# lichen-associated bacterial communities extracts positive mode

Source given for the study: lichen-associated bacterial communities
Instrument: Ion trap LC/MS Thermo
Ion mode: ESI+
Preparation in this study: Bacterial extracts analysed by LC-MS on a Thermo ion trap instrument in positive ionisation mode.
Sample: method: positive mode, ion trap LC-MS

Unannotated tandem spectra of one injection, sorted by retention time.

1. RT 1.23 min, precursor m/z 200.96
82.73|1 93.06|1 100.93|3 110.77|17 126.30|2 127.62|6 128.76|100 145.68|1 146.74|20 158.81|1
182.94|32

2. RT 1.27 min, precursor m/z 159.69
87.53|6 88.84|18 107.84|4 114.65|7 115.82|7 120.78|5 125.79|5 128.83|42 130.02|6 130.75|7
131.91|33 133.56|13 135.72|9 141.06|5 141.80|100 146.59|30 149.87|7 159.47|93

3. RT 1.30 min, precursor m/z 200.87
82.60|1 100.84|4 110.84|14 114.33|1 124.51|2 127.88|4 128.76|100 146.81|19 152.80|1 164.82|3
182.87|34

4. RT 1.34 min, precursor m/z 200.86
100.95|2 110.89|15 126.14|1 127.12|3 128.79|100 136.89|1 146.19|3 146.83|19 152.83|1 160.01|1
177.66|1 181.99|1 182.89|23 200.80|1

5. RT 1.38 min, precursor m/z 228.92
70.77|1 82.67|2 83.29|2 100.72|4 110.85|9 128.75|56 140.98|10 145.26|2 146.20|4 146.84|46
168.44|2 175.16|1 192.96|11 204.04|2 209.96|1 210.86|100 214.80|2 228.81|3

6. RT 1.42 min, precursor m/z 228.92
70.93|5 82.82|7 100.74|9 110.89|8 125.90|2 127.75|3 128.83|69 130.43|1 140.83|18 145.16|5
146.73|81 183.12|2 192.95|25 205.03|2 209.71|5 210.88|100 214.28|2 228.94|6

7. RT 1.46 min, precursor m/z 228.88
70.87|6 83.02|6 100.77|3 110.90|7 115.15|3 127.10|2 128.78|43 140.85|11 145.38|2 146.69|62
164.82|4 174.88|2 186.03|3 192.97|25 209.84|2 210.83|100 214.77|3 228.80|2

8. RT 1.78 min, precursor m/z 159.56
78.92|31 88.62|35 112.03|15 114.33|20 115.69|15 116.81|13 124.91|22 128.85|100 130.39|49 131.00|75
131.92|66 132.91|25 134.90|13 135.72|15 141.70|55 146.65|67 153.73|13 159.63|50

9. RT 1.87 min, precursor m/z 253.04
80.93|12 82.69|13 84.67|10 108.51|8 111.00|24 141.27|5 195.11|21 197.01|100 206.43|9 207.10|12
210.92|7 225.47|6 228.54|9 229.39|13 232.12|8 235.29|39 242.25|7 253.39|32

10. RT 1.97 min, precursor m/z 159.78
71.07|14 79.04|14 81.07|24 88.78|61 96.72|40 103.70|16 107.75|18 117.02|16 126.75|16 128.78|83
130.95|83 131.85|50 141.73|39 142.71|16 146.65|39 149.51|22 157.37|16 159.62|100

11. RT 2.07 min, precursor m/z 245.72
95.02|5 104.85|9 111.11|7 132.98|8 147.02|5 149.14|4 158.19|7 160.96|6 162.52|4 170.71|9
175.41|5 189.03|5 202.33|4 216.97|18 224.11|10 227.26|36 228.87|100 240.71|5

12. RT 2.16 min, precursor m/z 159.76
70.91|11 79.03|28 80.44|10 88.70|37 106.80|11 114.79|28 116.91|26 128.83|100 130.86|52 131.79|32
135.18|19 141.93|14 144.87|10 146.60|63 148.89|20 149.77|12 153.66|9 159.85|25

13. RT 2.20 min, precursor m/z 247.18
148.00|15 200.18|24 203.22|31 205.64|24 208.62|23 210.47|82 218.86|38 223.04|13 223.87|38 226.57|17
229.02|100 229.93|44 233.86|35 235.80|24 236.55|23 239.40|17 241.39|27 242.77|35

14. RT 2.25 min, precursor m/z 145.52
54.85|10 70.55|21 85.84|8 116.45|12 117.07|43 121.87|52 122.91|13 125.88|26 126.82|49 128.02|39
133.96|71 134.75|55 135.58|42 139.23|9 139.84|8 142.65|100 143.87|22 145.75|50

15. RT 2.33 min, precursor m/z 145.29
71.78|13 98.79|7 105.64|17 117.11|92 121.74|43 126.95|52 132.75|42 134.05|34 134.67|100 135.73|62
138.17|42 141.43|90 143.37|41 145.65|30

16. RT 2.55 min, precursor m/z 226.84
90.80|11 98.77|1 112.69|1 158.79|100 167.18|3 198.77|3 204.71|2 209.04|10 224.78|2

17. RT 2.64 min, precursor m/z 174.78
59.99|59 69.99|30 90.88|3 111.84|13 113.22|5 114.19|7 115.90|38 128.94|18 129.96|35 133.05|5
133.93|9 140.02|5 146.11|5 151.59|17 156.34|7 156.99|64 158.08|100 159.29|5

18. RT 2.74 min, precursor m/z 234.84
80.85|1 99.07|6 127.95|1 158.96|4 164.08|2 171.72|5 173.35|2 174.17|1 178.07|6 179.06|20
198.98|8 205.76|6 207.24|7 210.56|4 211.62|2 216.97|100 234.70|37

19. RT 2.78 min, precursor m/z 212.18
69.87|38 70.90|19 84.95|7 85.84|20 108.94|10 112.44|7 127.07|38 141.04|18 154.98|24 171.14|21
175.23|28 176.85|53 182.99|100 183.78|25 188.62|17 192.96|99 194.04|60 195.01|19

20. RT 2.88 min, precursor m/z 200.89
100.76|7 110.23|2 110.95|20 127.49|9 128.78|100 136.50|2 146.77|31 153.04|1 164.01|2 164.92|1
177.94|1 180.29|1 182.90|33

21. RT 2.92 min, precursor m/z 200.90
101.00|5 110.35|2 110.96|16 119.07|1 127.43|2 128.75|100 146.70|26 164.79|2 181.23|2 182.11|4
182.95|32 186.72|1

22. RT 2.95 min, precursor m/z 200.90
100.88|2 110.81|25 126.76|1 127.71|5 128.76|100 143.57|2 145.85|1 146.83|22 152.76|4 181.36|1
182.89|30

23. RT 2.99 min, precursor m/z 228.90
71.03|1 82.93|2 100.79|2 110.98|8 127.00|4 128.08|1 128.80|63 139.95|5 140.93|14 146.16|8
146.82|76 192.95|21 205.04|2 206.47|2 207.72|2 210.13|5 210.88|100 228.58|3

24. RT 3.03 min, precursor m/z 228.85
82.28|2 82.94|2 97.08|1 101.11|2 110.83|2 126.98|3 128.26|6 128.90|30 140.79|15 146.78|63
192.89|13 204.44|2 208.55|1 210.01|12 210.91|100 215.07|4

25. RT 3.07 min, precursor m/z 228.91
70.87|1 82.94|5 100.20|2 100.97|7 110.92|6 116.98|1 126.64|2 128.07|6 128.86|56 140.89|19
146.74|49 174.88|2 192.79|14 210.04|3 210.90|100

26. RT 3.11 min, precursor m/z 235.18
72.82|10 85.92|5 133.25|16 146.96|11 174.29|5 175.14|13 177.22|11 179.04|60 189.97|6 191.03|5
197.47|18 198.92|23 201.26|6 207.15|16 210.70|14 216.18|22 216.99|100 234.92|23

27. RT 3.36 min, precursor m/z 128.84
82.69|1 88.62|1 100.92|19 108.52|3 110.26|4 110.90|100 116.45|2 128.80|15

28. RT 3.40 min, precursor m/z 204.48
100.07|4 100.86|3 123.02|3 129.08|8 130.99|3 141.00|89 142.02|9 145.94|3 148.15|63 152.54|4
156.11|7 162.79|3 176.84|12 186.19|14 187.35|16 188.08|100 189.12|4 191.32|3

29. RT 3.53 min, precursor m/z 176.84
96.71|1 115.97|2 134.96|11 157.94|4 158.97|100 176.82|64

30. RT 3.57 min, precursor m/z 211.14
70.02|6 70.91|9 82.91|7 85.92|11 105.08|7 126.84|13 127.67|5 128.85|7 140.94|7 146.88|8
153.28|7 154.76|6 156.93|7 165.08|7 174.93|11 183.06|41 192.04|6 192.94|100

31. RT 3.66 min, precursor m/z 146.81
58.48|4 66.91|3 76.89|4 84.79|5 91.05|4 96.98|5 101.77|7 104.88|8 113.84|2 118.77|5
123.59|5 125.61|7 128.78|100 130.97|3 132.82|3 135.86|5 143.02|2 146.95|4

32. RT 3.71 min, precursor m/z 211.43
69.90|12 71.09|7 85.36|4 85.98|7 126.95|15 128.80|7 138.12|7 140.30|4 141.03|10 146.93|14
156.97|5 164.90|3 169.23|3 174.92|12 180.83|5 183.06|20 192.98|100 194.07|5

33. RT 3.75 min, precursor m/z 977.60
443.01|36 721.45|49 890.05|100 924.20|43 935.20|4 936.34|30 940.60|28 952.73|68 958.69|97 977.95|20

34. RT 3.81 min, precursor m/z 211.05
69.90|4 70.93|5 85.89|8 108.83|4 111.00|5 126.97|12 128.75|9 136.89|4 140.32|3 141.05|8
146.87|4 156.95|9 165.00|4 168.99|4 174.96|10 182.99|33 192.97|100 194.06|4

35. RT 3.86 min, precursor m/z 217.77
118.24|8 128.81|21 133.98|8 139.19|30 145.14|6 146.43|9 147.33|8 160.79|9 161.86|6 171.01|26
172.74|15 177.24|9 184.70|5 193.75|25 199.15|32 200.75|100 206.52|5 217.48|7

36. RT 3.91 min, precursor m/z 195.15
69.87|9 84.95|4 94.83|5 95.88|4 110.03|27 119.93|4 123.96|5 130.82|6 136.34|6 138.02|100
139.03|8 145.35|4 149.04|19 167.07|4 177.01|13 180.96|14 185.23|10 195.00|15

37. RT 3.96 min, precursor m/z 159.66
71.64|15 78.94|13 96.83|17 113.43|16 114.79|13 117.07|18 122.23|10 124.75|20 128.89|17 130.87|100
131.87|24 140.85|13 141.82|90 142.82|17 146.86|13 148.70|8 157.19|11 159.70|22

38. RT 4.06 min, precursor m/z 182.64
54.71|2 84.99|4 110.28|2 110.98|6 118.93|2 127.94|3 128.84|46 138.88|2 141.72|29 153.96|5
158.36|6 159.61|100 164.83|10 167.41|2 170.34|5 176.58|2 177.62|7 182.69|9

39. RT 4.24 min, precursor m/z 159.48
88.75|35 96.43|48 106.92|16 110.87|18 114.62|65 116.89|33 118.84|16 119.87|20 128.89|100 129.70|32
130.77|85 131.93|13 134.48|17 141.80|93 143.96|39 146.58|69 148.93|36 159.74|75

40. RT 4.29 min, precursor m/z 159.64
88.72|90 96.84|38 111.96|16 113.66|13 114.85|14 116.05|16 116.98|18 119.69|13 124.77|52 128.84|71
130.94|70 131.97|42 132.73|32 140.72|17 141.84|100 146.86|50 153.68|17 159.46|90

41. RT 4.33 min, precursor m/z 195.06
69.94|8 85.87|10 110.06|36 124.93|7 135.22|30 137.13|29 137.97|100 139.03|8 149.21|21 155.93|12
164.09|8 165.97|7 166.93|13 174.61|9 175.96|14 177.12|19 180.25|40 195.06|17

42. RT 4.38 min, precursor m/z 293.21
121.20|17 131.92|14 146.94|13 173.72|26 221.19|23 230.44|13 231.17|11 237.27|15 244.58|34 247.96|30
261.14|12 265.03|100 266.05|47 270.87|18 273.87|30 275.00|40 276.18|11 293.21|39

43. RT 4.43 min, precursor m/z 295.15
118.73|5 120.13|73 121.01|7 137.01|5 154.37|6 182.96|7 224.96|8 244.10|4 250.25|6 263.15|7
266.45|22 267.09|100 267.98|20 277.07|14 277.82|4 281.52|4 289.61|7 294.77|9

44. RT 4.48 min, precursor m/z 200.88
100.75|4 110.81|17 127.40|2 128.76|100 146.75|16 152.87|2 164.76|2 182.91|30

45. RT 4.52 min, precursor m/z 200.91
109.94|4 110.90|24 127.30|3 128.76|100 146.68|16 152.91|2 173.09|2 182.93|31 200.71|3

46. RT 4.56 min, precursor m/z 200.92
100.94|2 109.43|1 110.86|19 127.17|2 128.77|100 145.88|1 146.72|12 164.98|4 182.84|22

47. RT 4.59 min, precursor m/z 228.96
70.98|4 82.31|3 82.99|5 99.77|2 100.98|5 110.84|8 128.16|8 128.84|56 140.89|12 145.44|4
146.79|64 186.88|1 192.97|21 210.01|5 210.88|100 229.05|1

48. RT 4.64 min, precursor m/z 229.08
70.89|3 82.98|6 99.88|2 100.93|6 110.82|6 125.69|2 127.89|6 128.82|56 140.78|19 145.25|2
146.72|63 149.95|1 192.94|22 200.75|1 209.90|4 210.96|100 218.72|1

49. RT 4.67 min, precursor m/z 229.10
71.08|3 82.88|3 100.69|6 110.86|10 127.43|3 128.22|5 128.84|55 140.99|19 145.44|2 146.11|2
146.79|65 163.08|4 183.08|1 192.40|3 193.07|14 209.96|4 210.91|100 228.97|3

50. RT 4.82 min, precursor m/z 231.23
84.10|16 119.26|8 127.30|9 130.97|11 132.99|11 141.59|20 147.18|29 160.80|8 171.09|9 177.90|14
203.04|8 207.48|17 208.40|12 210.41|37 212.53|100 213.31|18 216.78|12 220.79|28

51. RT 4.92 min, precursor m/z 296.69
120.06|51 121.04|15 168.36|22 193.97|12 215.47|15 225.93|18 250.80|18 254.42|13 265.04|50 266.80|40
267.88|81 268.59|100 277.29|15 277.93|12 278.97|39 279.94|11 282.27|22 286.29|18

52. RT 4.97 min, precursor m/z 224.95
93.10|7 95.13|21 129.11|6 160.54|9 164.88|32 179.01|13 181.07|100 184.47|15 185.67|13 196.98|39
198.64|9 203.49|4 205.57|16 206.81|26 207.44|6 209.90|8 218.79|28 224.90|54

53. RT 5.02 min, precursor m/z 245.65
80.84|12 84.73|16 107.05|20 114.65|20 146.87|12 148.86|14 170.87|10 184.59|11 188.94|18 200.51|11
208.39|8 214.10|22 227.08|39 229.00|100 230.14|26 231.27|18 234.74|21 239.56|10

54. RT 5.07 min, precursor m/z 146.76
58.10|4 104.87|27 105.94|8 118.95|14 123.19|11 127.78|8 128.77|100 130.86|2 135.88|3 146.68|24

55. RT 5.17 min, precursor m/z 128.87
43.75|2 68.80|3 71.57|2 81.20|1 81.89|3 83.42|2 100.89|19 108.34|3 109.22|8 110.13|9
110.94|100 112.19|3 119.00|1 128.91|11

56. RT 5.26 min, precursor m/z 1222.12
494.07|3 654.81|11 745.95|4 776.19|6 778.18|4 786.90|3 858.08|9 877.90|26 890.09|23 950.30|5
957.63|5 978.10|31 979.01|9 990.06|63 991.22|9 1089.97|100 1090.98|32 1190.00|3

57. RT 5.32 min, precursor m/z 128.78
43.71|4 57.96|1 58.99|1 71.03|2 99.61|2 101.06|13 110.22|13 110.89|100 111.90|3 128.87|9

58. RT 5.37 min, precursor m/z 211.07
69.95|11 71.01|5 85.92|9 110.85|5 126.83|9 128.78|4 130.82|2 131.97|2 137.87|3 141.01|7
146.89|5 154.87|5 156.95|5 175.05|9 181.47|2 182.97|31 192.97|100 194.15|13

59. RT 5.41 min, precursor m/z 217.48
111.13|17 121.08|24 144.92|20 145.98|39 156.89|33 158.01|16 158.93|21 159.83|49 160.92|29 169.26|17
170.88|69 173.08|37 175.71|64 184.82|18 188.85|100 193.64|19 198.97|92 200.63|61

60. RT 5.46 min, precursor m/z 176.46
94.95|7 119.16|3 120.79|3 130.58|11 134.91|20 137.55|5 147.25|14 148.07|10 148.83|21 150.63|12
152.50|5 153.88|17 157.61|16 158.89|100 160.55|5 166.80|3 176.74|81

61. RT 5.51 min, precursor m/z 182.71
70.44|3 110.95|6 121.08|2 123.19|3 127.92|2 128.83|38 138.39|4 141.75|32 146.86|3 152.79|2
154.09|5 155.26|2 156.98|4 157.71|2 159.59|100 165.03|4 177.60|4 182.65|6

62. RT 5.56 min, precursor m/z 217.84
96.96|5 128.93|20 143.71|5 147.01|17 159.56|12 160.85|13 162.01|7 170.72|10 172.71|5 175.04|9
188.90|4 190.34|10 198.00|5 199.04|7 199.72|5 200.70|100 215.86|9 218.17|9

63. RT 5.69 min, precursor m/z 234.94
83.09|4 110.03|4 159.19|4 165.66|3 179.12|10 189.68|1 192.03|9 198.62|10 212.28|12 214.74|2
215.95|2 217.02|100 234.84|4

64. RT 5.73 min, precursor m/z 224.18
78.98|3 91.04|2 92.91|19 120.84|14 146.84|1 149.26|1 161.53|1 164.86|100 178.89|1 181.22|1
204.57|4 206.06|2 207.01|1 209.08|2 213.92|5

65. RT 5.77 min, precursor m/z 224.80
79.81|1 92.85|8 94.96|3 121.06|16 122.07|1 134.42|4 136.59|1 149.97|2 164.84|100 165.84|14
181.01|10 182.48|2 189.34|2 196.86|6 207.06|8 207.95|1

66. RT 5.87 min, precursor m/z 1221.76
442.02|2 543.79|2 626.05|6 632.07|5 663.03|2 765.96|6 777.85|3 865.77|4 878.03|24 879.27|7
976.16|2 977.29|2 978.25|35 978.97|2 990.08|32 1089.96|100 1135.21|2 1167.18|3

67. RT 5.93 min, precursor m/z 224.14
78.98|3 93.00|11 120.25|2 121.00|13 125.99|2 126.76|4 149.00|2 164.85|100 167.36|2 177.88|2
180.73|6 183.34|6 195.06|4 205.03|4 205.98|3 208.06|11 213.70|8 214.90|2

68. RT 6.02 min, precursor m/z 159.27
70.95|24 79.04|37 80.85|17 88.79|53 96.91|67 114.71|19 117.02|19 119.81|12 128.94|44 130.86|100
132.03|21 135.67|16 140.93|25 141.96|11 143.94|14 144.91|12 146.60|21 148.69|20

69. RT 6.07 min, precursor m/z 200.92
100.90|4 110.87|21 128.76|100 146.66|11 152.81|3 164.94|2 172.93|1 182.24|1 182.91|26

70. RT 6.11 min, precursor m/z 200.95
100.89|4 110.85|11 119.00|1 127.67|6 128.79|100 134.83|1 146.08|1 146.82|18 152.90|3 165.12|1
182.20|2 182.93|30

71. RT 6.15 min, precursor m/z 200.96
100.87|4 110.81|19 127.17|4 127.91|1 128.77|100 134.47|1 143.98|2 146.70|11 153.07|1 164.93|2
177.73|1 182.93|23 186.93|2

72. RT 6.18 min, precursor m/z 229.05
82.96|8 100.79|4 110.92|7 127.05|3 128.76|47 140.80|17 145.34|1 146.19|8 146.82|60 187.10|1
192.94|16 209.24|2 210.17|9 210.93|100 229.10|4

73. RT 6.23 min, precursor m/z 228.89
81.57|1 82.75|2 100.90|2 110.86|4 128.76|45 129.83|1 140.90|12 144.92|1 146.74|51 160.41|1
166.82|1 192.13|2 192.98|19 209.63|1 210.83|100 228.96|1

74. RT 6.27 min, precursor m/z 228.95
70.97|2 82.72|3 101.33|3 110.51|3 111.13|4 127.63|2 128.79|55 140.81|16 144.72|1 146.76|69
191.85|1 192.88|9 208.84|1 209.53|2 210.17|2 210.89|100 228.70|4
